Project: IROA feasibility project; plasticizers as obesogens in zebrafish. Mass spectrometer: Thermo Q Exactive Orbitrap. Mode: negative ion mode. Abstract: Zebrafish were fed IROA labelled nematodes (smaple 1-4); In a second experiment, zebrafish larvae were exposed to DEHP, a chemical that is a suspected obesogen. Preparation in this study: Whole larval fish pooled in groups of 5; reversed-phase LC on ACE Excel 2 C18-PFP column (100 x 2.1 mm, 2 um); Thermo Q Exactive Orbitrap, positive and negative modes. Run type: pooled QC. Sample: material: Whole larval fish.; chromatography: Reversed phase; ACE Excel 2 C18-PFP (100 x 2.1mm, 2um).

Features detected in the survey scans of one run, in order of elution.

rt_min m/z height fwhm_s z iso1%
0.63 168.996 4.8e4 4 - -
0.63 274.961 3.9e4 2 - -
0.63 333.108 3.0e4 1 - -
0.63 154.992 2.8e4 1 - -
0.63 277.982 2.8e4 1 - -
0.63 230.997 2.7e4 2 - -
0.63 295.968 2.6e4 1 - -
0.63 256.983 2.4e4 1 - -
0.63 125.900 2.3e4 2 - -
0.63 240.007 2.2e4 1 - -
0.63 466.971 2.2e4 1 - -
0.63 298.958 2.1e4 2 - -
0.63 391.972 2.1e4 1 - -
0.63 130.992 1.7e4 2 - -
0.63 193.015 1.3e5 4 - -
0.63 392.972 1.3e5 4 - -
0.63 208.989 1.2e5 4 - -
0.63 414.955 9.1e4 2 - -
0.63 140.001 8.8e4 4 - -
0.63 264.995 5.9e4 3 - -
0.63 450.998 4.6e4 2 - -
0.63 197.112 4.5e4 2 - -
0.63 435.024 4.3e4 1 - -
0.63 235.110 3.9e4 2 - -
0.63 218.994 3.7e4 1 - -
0.63 249.126 3.4e4 3 - -
0.63 287.123 3.3e4 1 - -
0.63 426.971 3.2e4 2 - -
0.63 257.986 3.1e4 3 - -
0.63 369.148 2.9e4 1 - -
0.63 236.004 2.9e4 2 - -
0.63 207.005 2.8e4 2 - -
0.63 330.970 2.7e4 1 - -
0.63 518.986 2.4e4 1 - -
0.63 391.151 2.1e4 1 - -
0.63 170.028 2.0e4 1 - -
0.63 376.974 1.7e4 3 - -
0.63 317.008 1.4e5 3 - -
0.63 310.999 1.2e5 3 - -
0.63 230.970 1.1e5 3 - -
0.63 213.996 8.7e4 3 - -
0.63 354.990 7.9e4 3 - -
0.63 334.999 7.2e4 3 - -
0.63 387.009 6.4e4 3 - -
0.63 397.980 5.7e4 4 - -
0.63 332.984 5.6e4 3 - -
0.63 384.996 4.7e4 3 - -
0.63 507.006 4.0e4 3 - -
0.63 503.013 3.9e4 3 - -
0.63 119.015 3.8e4 4 - -
0.63 121.030 3.2e4 3 - -
0.63 384.011 3.1e4 1 - -
0.63 487.038 2.9e4 2 - -
0.63 378.001 2.9e4 1 - -
0.63 295.040 2.7e4 2 - -
0.63 339.136 2.6e4 1 - -
0.63 265.010 2.5e4 2 - -
0.63 152.017 2.5e4 3 - -
0.63 434.994 2.4e4 3 - -
0.63 370.964 2.3e4 2 - -
0.63 516.967 2.2e4 3 - -
0.63 187.003 2.2e4 2 - -
0.63 353.153 2.2e4 2 - -
0.63 416.004 2.2e4 1 - -
0.64 249.022 9.5e4 3 - -
0.64 439.025 8.7e4 3 - -
0.64 494.985 7.0e4 4 - -
0.64 242.012 6.9e4 4 - -
0.64 318.024 6.1e4 3 - -
0.64 140.018 6.0e4 3 - -
0.64 125.007 5.9e4 3 - -
0.64 437.010 4.5e4 3 - -
0.64 368.022 4.2e4 3 - -
0.64 596.996 3.7e4 3 - -
0.64 410.999 3.7e4 3 - -
0.64 317.134 3.5e4 2 - -
0.64 281.983 3.5e4 3 - -
0.64 301.139 3.0e4 2 - -
0.64 344.023 2.8e4 3 - -
0.64 174.039 2.8e4 3 - -
0.64 292.011 2.7e4 1 - -
0.64 432.979 2.5e4 2 - -
0.64 94.012 2.3e4 3 - -
0.64 359.997 2.2e4 1 - -
0.64 137.018 2.0e4 1 - -
0.64 353.047 9.7e4 3 - -
0.64 543.053 8.2e4 1 - -
0.64 406.075 7.3e4 3 - -
0.64 491.039 7.1e4 3 - -
0.64 421.035 6.8e4 3 - -
0.64 301.976 5.5e4 3 - -
0.64 577.016 5.0e4 3 - -
0.64 326.975 5.0e4 2 - -
0.64 785.068 4.2e4 1 - -
0.64 594.065 4.2e4 2 - -
0.64 510.957 4.0e4 2 - -
0.64 559.031 4.0e4 2 - -
0.64 471.036 3.6e4 1 - -
0.64 510.031 3.3e4 2 - -
0.64 279.067 3.0e4 3 - -
0.64 760.608 2.8e4 1 - -
0.64 197.022 2.7e4 3 - -
0.64 351.986 2.6e4 2 - -
0.64 650.100 2.4e4 2 - -
0.64 613.055 1.4e5 2 - -
0.64 352.988 1.3e5 3 1 20
0.64 405.002 1.2e5 3 - -
0.64 648.092 1.2e5 2 - -
0.64 284.000 1.1e5 3 - -
0.64 371.036 1.0e5 3 - -
0.64 560.041 8.3e4 2 - -
0.64 300.973 7.4e4 3 - -
0.64 422.051 6.9e4 3 - -
0.64 647.084 6.0e4 2 - -
0.64 611.044 5.5e4 1 - -
0.64 542.053 5.0e4 3 - -
0.64 367.006 5.0e4 3 - -
0.64 196.007 4.8e4 5 - -
0.64 417.006 4.7e4 3 - -
0.64 316.007 4.7e4 3 - -
0.64 472.990 4.7e4 2 - -
0.64 419.021 4.4e4 3 - -
0.64 715.070 4.2e4 2 - -
0.64 541.039 3.9e4 2 - -
0.64 630.107 3.7e4 2 - -
0.64 489.024 3.3e4 3 - -
0.64 454.998 2.9e4 3 - -
0.64 299.019 2.8e4 3 - -
0.64 733.058 2.7e4 1 - -
0.64 786.614 2.7e4 2 - -
0.64 418.019 2.6e4 2 - -
0.65 632.119 1.2e5 2 - -
0.65 423.052 1.2e5 3 - -
0.65 527.086 1.1e5 2 - -
0.65 700.110 8.8e4 2 - -
0.65 612.055 7.6e4 2 - -
0.65 319.040 7.3e4 2 - -
0.65 92.007 6.7e4 39 - -
0.65 526.077 6.2e4 3 - -
0.65 699.102 5.7e4 2 - -
0.65 664.068 5.4e4 2 - -
0.65 458.091 5.2e4 2 - -
0.65 629.032 5.2e4 2 - -
0.65 769.094 4.8e4 2 - -
0.65 490.036 4.7e4 3 - -
0.65 768.095 4.6e4 2 - -
0.65 128.959 4.0e4 3 - -
0.65 751.118 4.0e4 2 - -
0.65 872.128 4.0e4 1 - -
0.65 698.094 3.9e4 2 - -
0.65 789.163 3.8e4 2 - -
0.65 669.163 3.5e4 2 - -
0.65 576.016 3.5e4 1 - -
0.65 628.030 3.2e4 1 - -
0.65 493.984 3.1e4 3 - -
0.65 472.049 3.1e4 2 - -
0.65 463.112 2.9e4 2 - -
0.65 309.999 2.8e4 2 - -
0.65 192.031 2.3e4 2 - -
0.65 565.133 1.3e5 2 1 22
0.65 459.104 1.3e5 2 - -
0.65 355.079 1.2e5 2 - -
0.65 564.133 1.2e5 2 - -
0.65 665.068 1.1e5 2 - -
0.65 475.073 1.1e5 1 - -
0.65 163.999 1.1e5 3 - -
0.65 369.022 1.0e5 3 - -
0.65 684.136 1.0e5 2 - -
0.65 701.112 9.6e4 2 - -
0.65 407.092 9.3e4 2 - -
0.65 753.123 9.2e4 2 - -
0.65 508.027 8.7e4 2 - -
0.65 579.099 8.6e4 2 - -
0.65 511.118 8.5e4 1 - -
0.65 113.989 8.1e4 3 - -
0.65 631.113 7.3e4 2 - -
0.65 717.084 7.1e4 2 - -
0.65 525.004 6.9e4 2 - -
0.65 617.150 6.8e4 2 - -
0.65 456.014 6.7e4 2 - -
0.65 737.152 6.2e4 2 - -
0.65 616.148 6.2e4 2 - -
0.65 820.113 5.5e4 2 - -
0.65 804.133 5.2e4 2 2 56
0.65 716.087 4.9e4 2 - -
0.65 371.054 4.7e4 1 - -
0.65 736.145 4.5e4 2 - -
0.65 778.631 4.5e4 1 - -
0.65 646.078 4.4e4 1 - -
0.65 404.001 4.4e4 2 - -
0.65 681.041 4.3e4 2 - -
0.65 744.639 4.3e4 1 - -
0.65 578.093 4.2e4 3 - -
0.65 788.165 3.8e4 2 - -
0.65 231.986 3.7e4 3 - -
0.65 767.086 3.6e4 1 - -
0.65 700.611 3.4e4 1 - -
0.65 668.163 3.2e4 2 - -
0.65 525.067 3.2e4 3 - -
0.65 478.009 3.1e4 3 - -
0.65 615.140 3.1e4 2 - -
0.65 857.153 3.1e4 1 - -
0.65 663.065 2.8e4 1 - -
0.65 734.604 2.7e4 1 - -
0.65 685.140 9.1e4 2 - -
0.65 752.124 7.3e4 2 - -
0.65 197.007 6.6e4 4 - -
0.65 805.141 5.0e4 2 - -
0.65 370.036 4.8e4 3 - -
0.65 718.629 3.8e4 1 - -
0.65 726.114 3.7e4 1 2 101
0.65 684.638 3.1e4 2 - -
0.65 562.119 3.1e4 1 - -
0.65 732.052 2.6e4 1 - -
0.65 796.148 2.5e4 1 - -
0.65 301.050 2.1e4 3 - -
0.65 469.019 2.1e4 2 - -
0.66 407.077 9.5e4 3 - -
0.66 405.059 7.1e4 3 - -
0.66 473.050 4.5e4 3 - -
0.66 293.011 4.3e4 3 - -
0.66 457.077 3.9e4 1 - -
0.66 420.036 3.6e4 1 - -
0.66 803.129 3.4e4 1 - -
0.66 812.624 2.4e4 1 - -
0.66 302.065 2.2e4 3 - -
0.66 302.051 1.4e5 3 - -
0.66 249.035 1.3e5 3 - -
0.66 355.063 8.1e4 3 - -
0.66 462.109 8.0e4 2 - -
0.66 345.026 7.7e4 3 - -
0.66 294.026 5.9e4 3 - -
0.66 500.993 5.8e4 3 - -
0.66 474.065 5.6e4 3 - -
0.66 563.125 4.9e4 2 - -
0.66 514.125 4.7e4 2 - -
0.66 351.033 3.8e4 3 - -
0.66 175.004 3.0e4 3 - -
0.67 286.003 1.5e5 4 - -
0.67 339.017 1.1e5 4 - -
0.67 479.009 7.8e4 3 - -
0.67 300.035 7.6e4 3 - -
0.67 184.007 5.9e4 4 - -
0.67 354.062 5.8e4 3 - -
0.67 171.029 5.3e4 3 - -
0.67 361.000 5.2e4 3 - -
0.67 362.117 4.5e4 1 - -
0.67 510.106 4.4e4 3 - -
0.67 404.062 3.5e4 1 - -
0.67 237.006 1.3e5 4 - -
0.67 172.026 1.2e5 1 - -
0.67 175.040 8.6e4 3 - -
0.67 272.105 6.9e4 1 - -
0.67 324.120 6.6e4 1 - -
0.67 376.133 6.3e4 1 - -
0.67 178.035 5.9e4 1 - -
0.67 206.996 5.7e4 1 - -
0.67 212.084 5.4e4 1 - -
0.67 224.039 5.2e4 1 - -
0.67 331.097 5.0e4 1 - -
0.67 352.048 4.7e4 3 - -
0.67 126.021 4.4e4 1 - -
0.67 310.102 4.3e4 1 - -
0.67 484.019 3.8e4 1 - -
0.67 276.053 3.7e4 1 - -
0.67 160.070 3.4e4 1 - -
0.67 248.021 3.3e4 3 - -
0.67 403.047 3.3e4 2 - -
0.67 230.048 3.0e4 1 - -
0.67 153.981 2.6e4 1 - -
0.67 156.049 1.4e5 1 - -
0.67 206.075 1.4e5 1 - -
0.67 220.091 1.4e5 1 - -
0.67 154.981 1.2e5 2 - -
0.67 230.092 1.0e5 1 - -
0.67 382.005 9.6e4 4 - -
0.67 189.998 9.3e4 4 - -
0.67 155.028 8.5e4 1 - -
0.67 485.020 7.5e4 3 - -
0.67 186.995 7.3e4 5 - -
0.67 349.051 6.1e4 1 - -
0.67 375.998 5.3e4 2 - -
0.67 258.090 5.1e4 1 - -
0.67 401.064 4.8e4 1 - -
0.67 314.997 4.7e4 4 - -
0.68 279.993 1.3e5 4 - -
0.68 297.037 1.2e5 1 - -
0.68 347.051 1.1e5 1 - -
0.68 363.025 8.8e4 1 - -
0.68 260.995 8.3e4 1 - -
0.68 104.954 8.2e4 1 - -
0.68 204.969 8.2e4 1 - -
0.68 208.062 6.3e4 1 - -
0.68 192.005 4.6e4 1 - -
0.68 176.020 4.1e4 1 - -
0.68 384.011 3.8e4 2 - -
0.68 295.967 2.3e4 2 - -
0.68 85.982 1.2e5 1 - -
0.68 103.973 1.2e5 1 - -
0.68 148.974 8.7e4 2 - -
0.68 125.873 6.9e4 1 - -
0.68 210.063 6.7e4 1 - -
0.68 187.993 5.0e4 1 - -
0.68 144.941 4.8e4 1 - -
0.68 170.871 4.7e4 1 - -
0.68 179.981 4.2e4 1 - -
0.68 146.939 4.2e4 1 - -
0.68 344.962 4.1e4 1 - -
0.68 148.017 4.0e4 1 - -
0.68 404.988 4.0e4 1 - -
0.68 182.986 3.7e4 1 - -
0.68 114.978 3.3e4 1 - -
0.68 296.951 2.6e4 1 - -
0.68 262.076 2.4e4 1 - -
0.68 194.939 1.4e5 1 - -
0.68 166.833 1.3e5 2 - -
0.68 222.876 1.3e5 1 - -
0.68 218.882 1.2e5 1 - -
0.68 216.931 1.1e5 1 - -
0.68 279.082 1.1e5 2 - -
0.68 146.020 1.1e5 2 - -
0.68 246.892 1.1e5 1 - -
0.68 180.963 1.0e5 1 - -
0.68 246.953 1.0e5 1 - -
0.68 203.905 9.8e4 1 - -
0.68 196.047 9.7e4 2 - -
0.68 172.949 9.7e4 1 - -
0.68 170.953 9.3e4 1 - -
0.68 138.978 9.3e4 1 - -
0.68 228.912 9.2e4 1 - -
0.68 129.972 9.0e4 2 - -
0.68 262.864 8.8e4 1 - -
0.68 196.937 7.8e4 1 - -
0.68 232.976 7.7e4 1 - -
0.68 208.900 7.4e4 1 - -
0.68 236.924 7.2e4 1 - -
0.68 248.960 6.9e4 1 - -
0.68 144.953 6.8e4 1 - -
0.68 264.933 6.8e4 1 - -
0.68 188.924 6.1e4 1 - -
0.68 323.072 5.5e4 1 - -
0.68 186.926 5.4e4 1 - -
0.68 177.965 4.8e4 1 - -
0.68 222.947 4.8e4 1 - -
0.68 152.955 4.7e4 1 - -
0.68 135.980 4.4e4 1 - -
0.68 234.982 4.3e4 1 - -
0.68 131.969 3.9e4 1 - -
0.68 269.053 3.8e4 1 - -
0.68 262.936 3.7e4 1 - -
0.68 248.061 3.1e4 1 - -
0.68 289.007 3.0e4 2 - -
0.68 285.027 2.8e4 1 - -
0.68 176.898 2.8e4 1 - -
0.69 77.950 1.3e5 1 - -
0.69 119.935 1.1e5 1 - -
0.69 117.938 1.0e5 1 - -
0.69 170.847 1.0e5 2 - -
0.69 89.075 8.8e4 2 - -
0.69 172.957 8.8e4 1 - -
0.69 192.964 8.1e4 2 - -
0.69 138.954 7.3e4 2 - -
0.69 226.976 6.9e4 1 - -
0.69 88.899 6.8e4 1 - -
0.69 242.950 6.1e4 1 - -
0.69 176.886 5.6e4 1 - -
0.69 138.907 5.0e4 1 - -
0.69 188.931 4.9e4 1 - -
0.69 150.887 4.8e4 3 - -
0.69 236.853 4.2e4 1 - -
0.69 121.932 3.9e4 1 - -
0.69 210.914 3.7e4 1 - -
0.69 140.951 3.7e4 1 - -
0.69 317.064 3.6e4 2 - -
0.69 234.856 3.3e4 1 - -
0.69 79.947 3.0e4 1 - -
0.69 192.973 3.0e4 1 - -
0.69 316.015 2.9e4 1 - -
0.69 217.086 2.7e4 1 - -
0.69 257.074 2.7e4 1 - -
0.69 124.930 2.5e4 1 - -
0.69 402.928 2.5e4 1 - -
0.69 228.973 2.4e4 1 - -
0.69 211.985 2.2e4 1 - -
0.69 192.871 2.0e4 1 - -
0.69 194.868 2.0e4 1 - -
0.69 138.945 1.2e5 1 - -
0.69 180.023 1.0e5 1 - -
0.69 88.966 9.6e4 4 - -
0.69 215.089 8.8e4 2 - -
0.69 96.922 8.4e4 3 - -
0.69 244.877 6.9e4 1 - -
0.69 182.020 5.4e4 1 - -
0.69 246.873 5.3e4 1 - -
0.69 140.942 4.8e4 1 - -
0.69 206.912 3.7e4 2 - -
0.69 228.077 3.4e4 2 - -
0.69 218.006 3.2e4 1 - -
0.69 190.052 3.2e4 1 - -
0.69 222.008 3.0e4 1 - -
